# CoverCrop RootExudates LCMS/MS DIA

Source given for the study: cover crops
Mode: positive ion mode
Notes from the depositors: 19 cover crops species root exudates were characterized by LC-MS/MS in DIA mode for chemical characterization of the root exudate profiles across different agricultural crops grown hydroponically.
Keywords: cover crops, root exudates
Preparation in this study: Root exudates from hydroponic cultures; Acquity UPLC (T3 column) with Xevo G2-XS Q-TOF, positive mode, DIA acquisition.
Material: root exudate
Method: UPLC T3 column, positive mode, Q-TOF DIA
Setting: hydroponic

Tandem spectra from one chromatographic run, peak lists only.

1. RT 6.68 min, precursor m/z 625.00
280.2065 100
312.1963 90
281.2094 23
447.2927 23
313.1984 20
240.2326 19
211.1120 11
114.0917 10
366.2799 9
272.2381 8
294.1851 8
266.1933 7
268.2070 7
265.1808 7
194.0967 7
282.2206 7
280.1666 6
254.1915 6

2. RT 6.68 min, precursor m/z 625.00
280.2063 100
312.1964 74
447.2928 59
240.2327 35
281.2083 23
294.1869 23
211.1123 21
114.0919 20
313.1967 19
282.2233 19
272.2372 18
310.1802 17
268.2078 14
349.1976 14
400.2271 12
448.2962 12
266.1928 12
284.2365 11

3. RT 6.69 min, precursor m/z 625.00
447.2925 100
280.2066 86
294.1857 49
312.1959 48
282.2225 37
240.2321 30
114.0920 29
211.1121 28
306.2221 28
272.2372 28
407.1121 28
310.1795 24
400.2275 22
281.2086 20
448.2959 19
349.1983 18
268.2072 18
284.2363 16

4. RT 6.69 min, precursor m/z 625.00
407.1111 100
447.2926 90
294.1858 62
306.2220 53
280.2065 50
282.2224 34
114.0918 25
211.1118 24
353.1738 21
312.1960 20
272.2375 20
401.0947 19
448.2964 19
295.1866 18
400.2269 17
325.0331 16
408.1144 16
310.1810 16

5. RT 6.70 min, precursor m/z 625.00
407.1112 100
447.2925 59
294.1856 55
306.2219 55
280.2059 27
353.1730 24
401.0945 24
282.2215 21
114.0917 19
325.0327 18
211.1114 17
295.1860 15
408.1136 15
242.9550 14
220.9728 14
272.2374 13
448.2969 12
307.2249 12

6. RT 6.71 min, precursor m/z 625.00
407.1115 100
447.2929 57
294.1859 55
306.2221 53
353.1727 44
401.0947 25
280.2065 22
189.0910 22
325.0334 20
295.1826 19
220.9732 18
114.0915 18
211.1121 18
265.1602 17
408.1141 16
242.9552 14
461.2534 13
272.2375 13

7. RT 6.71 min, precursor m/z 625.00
407.1115 100
353.1725 90
447.2929 65
294.1855 46
306.2220 40
189.0906 37
265.1595 29
401.0944 25
283.1701 22
211.1124 18
325.0333 18
280.2056 18
114.0918 18
354.1761 17
128.0621 17
220.9729 17
437.2793 16
171.0813 16

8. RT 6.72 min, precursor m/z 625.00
353.1727 100
407.1111 61
447.2928 53
189.0907 30
437.2795 25
265.1590 23
354.1761 20
294.1855 20
283.1700 19
310.1807 17
306.2217 15
401.0949 14
211.1121 13
171.0812 13
128.0622 12
280.2061 12
295.1726 12
448.2962 11

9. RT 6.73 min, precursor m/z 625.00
353.1728 100
447.2929 49
407.1115 43
437.2799 29
189.0908 23
354.1761 20
265.1594 19
310.1803 16
283.1702 15
448.2965 10
128.0627 10
211.1123 10
171.0807 9
295.1718 9
401.0953 9
294.1862 9
280.2065 8
267.1754 8

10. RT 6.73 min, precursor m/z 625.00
353.1730 100
447.2935 57
407.1119 38
437.2794 27
354.1763 20
189.0908 18
265.1589 15
310.1806 14
283.1701 13
448.2964 12
211.1116 9
280.2069 9
128.0623 8
438.2835 7
171.0807 7
114.0918 7
401.0951 7
295.1701 7

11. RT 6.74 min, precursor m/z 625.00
353.1729 100
447.2928 78
407.1110 37
437.2785 23
354.1762 20
448.2968 17
283.1702 15
189.0909 14
310.1806 14
265.1595 13
369.1667 13
211.1114 12
280.2063 11
268.2066 11
266.1920 10
272.2375 10
114.0918 10
284.2371 9

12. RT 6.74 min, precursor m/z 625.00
447.2926 100
353.1724 71
407.1107 31
448.2960 22
437.2778 15
211.1117 15
369.1665 15
280.2065 15
283.1691 14
268.2068 14
354.1757 14
272.2372 13
266.1917 13
284.2370 12
335.1847 12
114.0918 12
189.0904 10
310.1804 9

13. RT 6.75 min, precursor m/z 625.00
447.2929 100
353.1736 32
448.2966 22
287.1736 18
407.1118 17
268.2068 15
211.1120 15
272.2378 15
280.2062 14
335.1828 13
369.1673 13
284.2368 12
114.0917 12
266.1928 11
283.1696 10
479.2758 9
349.1989 8
207.0669 8

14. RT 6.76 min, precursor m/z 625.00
447.2934 100
287.1735 29
353.1729 23
448.2965 21
272.2384 16
285.1852 16
197.0967 15
280.2062 15
211.1122 14
268.2068 14
284.2368 13
114.0920 13
313.1812 12
225.0917 11
335.1830 10
349.1986 10
278.1899 10
266.1915 10

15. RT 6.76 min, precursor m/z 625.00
447.2930 100
197.0965 57
285.1854 55
353.1732 54
225.0916 43
287.1747 36
313.1808 35
448.2967 21
396.2905 17
272.2372 17
211.1123 17
280.2060 16
520.3714 16
284.2359 15
114.0916 13
268.2065 13
349.1992 11
286.1894 11

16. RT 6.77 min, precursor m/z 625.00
285.1856 100
197.0964 100
353.1731 96
225.0919 77
447.2930 69
313.1810 62
287.1748 25
396.2901 21
286.1891 21
354.1768 19
520.3730 18
198.1000 15
211.1120 15
448.2965 14
272.2379 14
284.2358 14
280.2065 14
314.1837 13

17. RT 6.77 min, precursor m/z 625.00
197.0967 100
285.1858 99
353.1731 96
225.0919 74
313.1808 56
447.2933 36
286.1891 20
354.1767 19
198.1002 15
396.2903 15
511.1590 14
211.1123 12
226.0951 12
314.1837 11
520.3724 11
287.1753 9
272.2379 9
284.2362 9

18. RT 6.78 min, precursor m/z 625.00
285.1857 100
353.1732 96
197.0968 96
225.0917 74
313.1805 56
511.1580 30
447.2929 27
354.1766 19
286.1889 19
198.1002 15
265.1078 14
226.0951 12
314.1845 12
149.0240 11
211.1129 11
396.2898 10
207.0666 10
272.2383 10

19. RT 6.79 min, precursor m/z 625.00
197.0967 100
285.1854 99
353.1731 95
225.0916 75
511.1582 74
313.1807 60
447.2926 31
265.1073 29
149.0240 22
286.1890 19
512.1614 18
207.0661 17
354.1759 17
402.3368 17
211.1122 14
198.1001 14
272.2382 14
400.2232 13

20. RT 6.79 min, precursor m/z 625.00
511.1584 100
285.1859 62
197.0971 62
353.1731 59
225.0919 46
313.1809 39
265.1080 39
149.0240 27
447.2932 25
512.1625 25
207.0663 22
402.3371 22
272.2382 16
284.2371 14
467.2891 14
211.1122 13
444.2183 12
400.2252 12

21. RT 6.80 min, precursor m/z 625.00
511.1581 100
265.1079 40
285.1858 29
197.0967 29
353.1729 28
149.0237 27
512.1616 25
313.1811 23
225.0918 23
207.0659 21
447.2924 19
272.2376 17
402.3367 17
382.2753 16
467.2895 15
284.2368 14
444.2170 14
280.2060 14

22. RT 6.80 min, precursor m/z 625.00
511.1578 100
265.1079 43
382.2742 34
149.0240 33
207.0663 26
512.1611 26
272.2376 22
284.2378 20
353.1736 20
280.2065 19
447.2921 18
197.0967 17
317.1735 16
211.1127 16
285.1851 16
349.1988 16
444.2170 16
305.1725 15

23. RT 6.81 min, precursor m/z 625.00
511.1582 100
382.2733 51
265.1081 40
339.1579 37
149.0236 34
207.0661 32
277.1415 30
272.2380 30
284.2376 28
280.2063 25
317.1737 24
512.1613 23
491.3182 20
211.1120 20
349.1986 19
114.0919 18
447.2930 18
509.2979 17

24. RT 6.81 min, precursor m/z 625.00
511.1587 100
339.1574 50
277.1420 49
382.2749 46
207.0669 39
265.1079 38
149.0238 36
272.2386 30
195.1385 29
284.2370 28
317.1746 27
400.3219 26
280.2058 24
512.1625 22
299.1662 21
109.1018 21
211.1120 21
349.1996 20

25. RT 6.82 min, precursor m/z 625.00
511.1579 100
400.3213 72
277.1417 52
396.2900 47
339.1578 47
207.0669 41
265.1077 39
149.0234 35
195.1386 33
272.2383 26
284.2364 26
512.1614 25
317.1748 24
382.2747 23
109.1017 23
280.2061 22
299.1645 21
491.3187 20

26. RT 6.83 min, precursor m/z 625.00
400.3215 100
511.1578 89
396.2905 64
277.1418 35
207.0662 33
265.1076 30
149.0237 30
339.1585 29
401.3253 27
512.1616 22
195.1380 21
284.2372 19
397.2942 19
272.2372 18
109.1015 16
491.3171 16
280.2067 15
317.1746 14

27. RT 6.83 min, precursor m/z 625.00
400.3213 100
511.1578 88
396.2896 71
207.0660 34
265.1076 30
401.3239 28
149.0238 27
277.1413 23
512.1611 21
397.2934 21
284.2367 18
339.1584 18
272.2373 17
491.3171 17
195.1380 15
211.1120 13
305.1725 13
280.2057 13

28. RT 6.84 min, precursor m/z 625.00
400.3213 100
511.1576 97
396.2900 75
207.0661 41
149.0237 34
265.1080 33
240.2331 31
401.3246 26
284.2373 26
512.1626 24
272.2380 23
397.2934 21
491.3188 19
266.1917 19
277.1424 19
280.2066 18
305.1726 18
211.1119 17

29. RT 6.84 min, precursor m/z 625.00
240.2328 100
511.1580 81
400.3210 65
396.2903 52
207.0657 38
149.0237 32
284.2372 29
265.1080 28
272.2373 28
266.1917 24
491.3185 23
305.1728 22
279.0946 21
211.1108 20
445.2757 20
280.2063 20
349.1989 19
268.2066 19

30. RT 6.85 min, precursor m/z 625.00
240.2327 100
511.1578 35
207.0657 21
400.3212 18
149.0238 17
284.2372 17
272.2379 17
241.2363 17
211.1115 15
266.1919 15
274.2736 14
445.2762 13
280.2063 13
396.2896 13
265.1080 13
201.0466 12
279.0938 12
305.1726 11

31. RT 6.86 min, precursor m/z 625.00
240.2328 100
274.2747 47
511.1582 32
149.0238 26
207.0660 24
211.1118 16
241.2361 15
284.2373 14
272.2379 14
265.1088 14
445.2768 13
453.1164 13
280.2063 12
491.3184 11
254.2489 11
414.2202 11
266.1923 10
349.1982 9

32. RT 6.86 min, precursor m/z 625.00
274.2747 100
240.2327 65
149.0235 50
453.1154 43
207.0654 37
511.1572 28
297.0395 23
355.0819 19
265.1081 19
414.2198 18
275.2777 16
189.0554 16
211.1122 15
272.2374 13
284.2373 13
413.1233 13
445.2758 12
256.2632 11

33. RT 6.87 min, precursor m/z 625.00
274.2745 100
453.1152 81
149.0236 77
207.0658 49
297.0398 45
355.0815 35
240.2328 27
189.0551 26
511.1580 24
414.2195 23
265.1078 22
413.1233 21
454.1186 17
275.2779 17
327.1423 15
256.2639 12
121.0283 12
211.1117 10

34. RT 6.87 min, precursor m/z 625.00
453.1157 100
149.0237 86
274.2746 69
297.0397 53
207.0659 49
355.0815 43
189.0552 30
413.1237 27
454.1193 23
414.2198 20
327.1423 19
265.1078 19
511.1581 15
121.0289 14
275.2780 12
240.2326 9
298.0439 9
256.2639 8

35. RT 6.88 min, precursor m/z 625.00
453.1155 100
149.0237 82
297.0398 52
207.0655 45
355.0816 43
274.2746 36
189.0550 28
413.1233 26
454.1190 22
327.1420 21
265.1076 16
414.2198 14
121.0288 13
296.2014 9
356.0849 8
298.0430 8
511.1577 8
475.0979 7

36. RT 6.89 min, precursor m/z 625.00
453.1152 100
149.0236 80
297.0398 50
207.0655 43
355.0810 41
189.0550 26
413.1229 26
327.1417 25
454.1188 23
274.2743 19
296.2012 17
265.1077 13
121.0286 13
414.2199 9
356.0847 8
298.0430 8
475.0974 7
150.0267 7

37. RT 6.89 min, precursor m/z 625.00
453.1157 100
149.0237 83
297.0399 50
207.0657 45
355.0816 42
327.1426 29
413.1234 26
189.0555 26
454.1188 22
296.2014 22
121.0288 13
265.1080 13
326.1756 12
274.2748 10
356.0855 8
475.0984 8
298.0434 7
297.2057 7

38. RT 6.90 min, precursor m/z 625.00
453.1155 100
149.0237 83
297.0397 49
207.0657 46
355.0814 42
327.1424 40
413.1233 27
296.2014 26
189.0552 25
326.1754 24
454.1189 22
121.0286 13
240.2330 12
265.1077 12
230.2483 9
475.0979 9
297.2040 8
356.0852 8

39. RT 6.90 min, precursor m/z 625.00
453.1150 100
149.0235 89
327.1421 81
207.0655 52
297.0397 48
326.1753 42
355.0816 42
240.2328 40
296.2009 26
413.1231 26
189.0552 26
454.1185 22
121.0287 15
265.1072 14
461.2523 12
349.1241 12
230.2482 11
328.1451 11

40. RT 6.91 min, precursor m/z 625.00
327.1422 100
453.1157 43
149.0238 41
240.2327 38
326.1756 27
207.0659 26
297.0399 21
355.0818 18
349.1243 17
328.1456 14
413.1234 12
189.0551 12
296.2016 10
454.1188 9
294.2218 8
461.2531 8
265.1076 7
272.2376 7

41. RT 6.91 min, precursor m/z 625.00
327.1422 100
240.2328 29
453.1158 26
149.0237 25
349.1242 20
328.1456 17
207.0656 16
326.1757 13
297.0399 12
355.0817 10
189.0547 7
413.1236 7
454.1189 6
271.0792 5
241.2362 5
294.2215 5
121.0289 4
281.1382 4

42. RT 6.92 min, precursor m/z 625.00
327.1424 100
240.2327 35
453.1158 28
149.0238 25
349.1241 24
328.1453 18
207.0653 15
297.0401 13
355.0815 10
189.0551 8
413.1231 7
454.1195 6
241.2359 6
281.1379 6
326.1757 5
271.0794 5
121.0289 5
265.1087 4

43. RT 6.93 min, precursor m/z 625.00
327.1423 100
240.2326 62
453.1156 34
149.0236 29
349.1237 28
328.1450 18
207.0652 17
297.0400 15
355.0812 12
241.2359 10
189.0547 9
413.1232 8
454.1190 8
281.1375 6
121.0287 5
271.0794 5
396.2897 5
265.1075 4

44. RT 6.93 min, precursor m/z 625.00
240.2328 100
327.1422 98
453.1158 38
149.0237 32
349.1238 28
396.2899 25
207.0652 18
241.2358 18
328.1452 17
297.0396 16
355.0818 14
189.0550 9
413.1233 8
454.1187 8
281.1380 8
397.2935 7
121.0289 6
265.1075 5

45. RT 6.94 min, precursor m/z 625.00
240.2329 100
327.1418 71
396.2898 61
453.1157 29
149.0237 25
349.1239 20
241.2359 18
397.2932 17
207.0651 14
297.0399 12
328.1448 11
355.0815 10
189.0550 7
413.1235 6
454.1193 6
281.1382 6
183.1744 5
121.0285 4

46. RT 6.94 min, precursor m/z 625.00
396.2902 100
240.2328 80
327.1418 41
397.2935 29
453.1155 20
149.0238 18
241.2361 14
349.1242 11
207.0655 10
297.0399 8
189.0912 7
269.1908 7
355.0820 7
215.1070 7
378.2798 6
328.1447 6
189.0551 5
454.1197 4

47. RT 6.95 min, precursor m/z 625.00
396.2900 100
240.2325 46
397.2930 31
327.1416 17
453.1152 15
149.0235 14
241.2358 8
189.0909 8
269.1905 8
207.0655 8
378.2789 7
215.1068 7
297.0395 6
355.0811 5
349.1244 5
203.1067 5
278.1906 4
171.1164 4

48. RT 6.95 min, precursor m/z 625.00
396.2902 100
397.2934 29
240.2329 28
453.1158 16
149.0237 15
207.0655 8
269.1911 7
327.1423 7
378.2794 7
189.0911 7
215.1069 6
297.0393 6
355.0817 6
278.1907 5
203.1068 4
241.2355 4
171.1164 4
398.2974 4

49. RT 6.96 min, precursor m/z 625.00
396.2900 100
397.2935 28
453.1160 21
149.0238 19
240.2326 18
207.0657 11
297.0401 8
355.0814 7
269.1916 7
189.0910 7
378.2796 6
278.1909 6
215.1073 6
284.2375 5
454.1197 5
211.1121 5
327.1423 5
413.1242 4

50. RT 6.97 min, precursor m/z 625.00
396.2901 100
453.1157 29
397.2936 28
149.0237 27
225.1966 18
207.0659 17
240.2328 17
297.0398 11
355.0813 10
284.2372 10
466.2453 10
100.1124 9
211.1123 8
305.1732 8
272.2373 8
278.1912 8
268.2068 8
189.0909 7

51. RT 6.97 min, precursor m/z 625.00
396.2902 100
225.1969 75
149.0237 39
453.1161 37
100.1125 36
466.2464 34
207.0661 28
397.2934 27
143.1179 25
284.2373 24
310.1805 24
268.2061 22
240.2324 20
84.0814 19
211.1121 18
272.2379 18
305.1725 18
280.2063 15

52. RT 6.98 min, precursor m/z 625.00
225.1967 100
100.1125 49
310.1813 44
396.2899 42
466.2461 36
143.1183 35
149.0244 26
284.2376 26
84.0816 25
268.2071 24
207.0663 20
272.2375 20
211.1120 18
305.1721 18
83.0859 17
280.2059 16
453.1165 16
466.7484 16

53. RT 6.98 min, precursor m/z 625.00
225.1966 100
310.1804 50
100.1125 49
143.1179 34
466.2460 27
284.2367 26
295.2057 26
268.2059 23
305.1696 21
211.1125 20
272.2372 20
84.0812 18
149.0238 17
396.2890 17
83.0857 16
280.2061 16
207.0658 16
226.1991 14

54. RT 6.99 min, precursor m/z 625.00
225.1969 100
310.1804 54
295.2054 52
100.1126 51
305.1634 40
284.2372 35
283.1694 32
143.1178 32
272.2377 28
268.2060 26
400.3215 26
211.1113 26
149.0239 21
207.0658 21
280.2059 20
263.1616 20
123.0809 19
466.2451 18

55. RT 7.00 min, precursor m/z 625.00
283.1696 100
305.1581 90
225.1968 85
295.2055 70
310.1810 58
400.3209 57
100.1128 50
284.2364 50
451.2930 50
211.1124 39
268.2057 36
272.2381 35
280.2069 34
207.0665 33
263.1619 31
319.1891 29
149.0236 29
293.1732 27

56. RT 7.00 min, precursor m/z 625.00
283.1694 100
305.1549 85
451.2935 62
400.3209 33
295.2054 31
284.2373 31
225.1964 26
319.1886 24
211.1124 23
272.2380 22
263.1616 21
317.2116 21
280.2064 21
521.3613 20
207.0662 20
268.2063 19
293.1732 19
284.1723 19

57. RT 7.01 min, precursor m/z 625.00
283.1695 100
305.1540 85
451.2939 64
317.2107 44
319.1886 26
284.2371 25
284.1735 21
272.2388 19
203.1069 19
280.2066 18
211.1121 18
452.2987 18
400.3212 18
198.2222 18
207.0666 16
258.2422 15
293.1713 15
268.2064 15

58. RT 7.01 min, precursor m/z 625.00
283.1695 100
317.2113 89
305.1534 85
451.2936 61
203.1065 32
319.1892 28
284.2375 26
280.2071 22
211.1120 21
284.1732 20
318.2151 20
272.2383 20
163.0753 19
207.0660 19
293.1726 18
337.1986 16
452.2975 16
268.2072 15

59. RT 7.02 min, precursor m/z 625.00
317.2110 100
283.1692 61
305.1543 54
203.1068 37
451.2921 32
319.1893 22
318.2145 21
163.0755 20
284.2371 20
211.1116 18
280.2058 16
339.1574 16
272.2379 16
207.0663 15
286.2529 15
349.1969 13
313.1880 13
293.1728 13

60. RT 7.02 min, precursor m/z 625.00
317.2114 100
270.2417 45
283.1697 38
203.1066 36
305.1568 35
116.0705 32
488.2585 25
330.2642 20
284.2376 20
163.0750 19
318.2147 19
515.2908 19
211.1124 18
339.1577 18
280.2061 17
272.2386 17
207.0664 17
451.2916 16

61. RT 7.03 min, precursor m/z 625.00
270.2426 100
116.0706 69
317.2110 60
330.2640 51
488.2581 31
203.1066 23
305.1604 20
283.1701 18
271.2458 17
301.1798 17
284.2375 17
339.1577 16
515.2900 16
272.2393 15
488.7606 15
211.1125 14
207.0656 13
280.2068 12

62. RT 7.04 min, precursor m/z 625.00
270.2428 100
116.0709 68
330.2644 51
317.2113 21
488.2585 19
271.2457 16
301.1808 12
284.2375 10
331.2679 9
339.1578 9
272.2394 9
488.7601 8
203.1066 8
349.1987 8
211.1117 8
207.0663 8
280.2058 8
283.1704 7

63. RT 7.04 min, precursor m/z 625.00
270.2427 100
116.0708 67
330.2635 53
271.2458 17
353.1735 14
488.2578 13
301.1799 12
339.1574 11
331.2674 9
284.2369 9
317.2102 9
272.2395 8
211.1124 8
349.1983 7
280.2060 7
207.0660 7
240.2325 7
451.2921 6

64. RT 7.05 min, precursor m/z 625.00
270.2428 100
240.2324 74
116.0706 64
353.1728 49
330.2640 49
451.2935 20
339.1571 19
378.2787 18
271.2462 18
301.1807 17
241.2355 12
445.2694 12
284.2373 12
349.1977 10
354.1769 10
272.2390 10
331.2675 9
211.1109 9

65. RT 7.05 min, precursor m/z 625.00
240.2325 100
353.1725 27
378.2787 21
241.2358 17
270.2426 16
445.2698 15
423.2881 12
116.0706 10
451.2942 9
296.2012 8
330.2639 8
301.1800 7
339.1567 7
379.2818 6
354.1760 6
206.0458 5
446.2727 4
461.2401 3

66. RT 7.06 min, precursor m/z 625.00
240.2322 100
378.2788 41
445.2699 29
353.1723 27
423.2884 27
296.2010 16
241.2364 15
379.2823 11
206.0461 10
451.2941 7
301.1803 7
446.2729 6
270.2417 6
354.1760 5
424.2909 5
339.1570 4
461.2397 4
297.2027 4

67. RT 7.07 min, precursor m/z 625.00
240.2323 100
378.2792 26
423.2885 18
445.2704 17
241.2355 15
296.2012 10
353.1727 10
379.2825 7
206.0461 6
424.2914 4
446.2734 4
301.1801 3
451.2944 2
307.2723 2
297.2031 2
406.2743 2
183.1744 2

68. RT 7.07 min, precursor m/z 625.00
240.2328 100
378.2791 19
241.2360 17
423.2884 14
445.2701 12
296.2010 7
353.1724 5
379.2825 5
206.0461 4
424.2916 3
446.2732 3

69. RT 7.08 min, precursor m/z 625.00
240.2325 100
241.2358 15
378.2796 15
423.2888 10
445.2705 9
296.2015 6
379.2828 4
353.1727 4
206.0462 3
424.2921 2

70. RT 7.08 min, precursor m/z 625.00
240.2326 100
241.2359 16
378.2791 12
445.2703 8
423.2886 7
296.2013 5
379.2823 3
353.1729 3
206.0461 3

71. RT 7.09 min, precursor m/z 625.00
240.2322 100
241.2360 16
378.2794 11
445.2705 7
423.2886 6
451.2952 6
296.2016 4
353.1728 3
379.2821 3
510.2728 3
206.0462 3

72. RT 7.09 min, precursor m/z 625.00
240.2326 100
451.2952 30
241.2360 16
378.2787 16
445.2699 11
366.2037 10
452.2989 9
423.2881 9
510.2718 8
326.1751 8
296.2013 6
211.1081 6
353.1733 5
349.1978 5
227.1069 5
481.3028 5
379.2824 4
510.7726 4

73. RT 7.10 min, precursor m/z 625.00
240.2326 100
451.2950 81
366.2042 24
452.2986 23
326.1756 20
481.3047 20
378.2787 16
241.2359 16
211.1085 15
510.2724 15
349.1984 13
227.1068 11
445.2695 10
523.3136 10
286.2531 9
284.2379 9
280.2063 9
353.1727 8

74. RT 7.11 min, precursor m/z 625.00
451.2950 100
240.2328 60
481.3048 36
452.2985 29
366.2045 28
326.1760 25
211.1094 23
349.1982 20
227.1065 19
523.3145 18
351.1590 17
286.2534 16
284.2378 15
149.0241 14
91.0542 14
207.0663 13
353.1731 13
280.2061 13
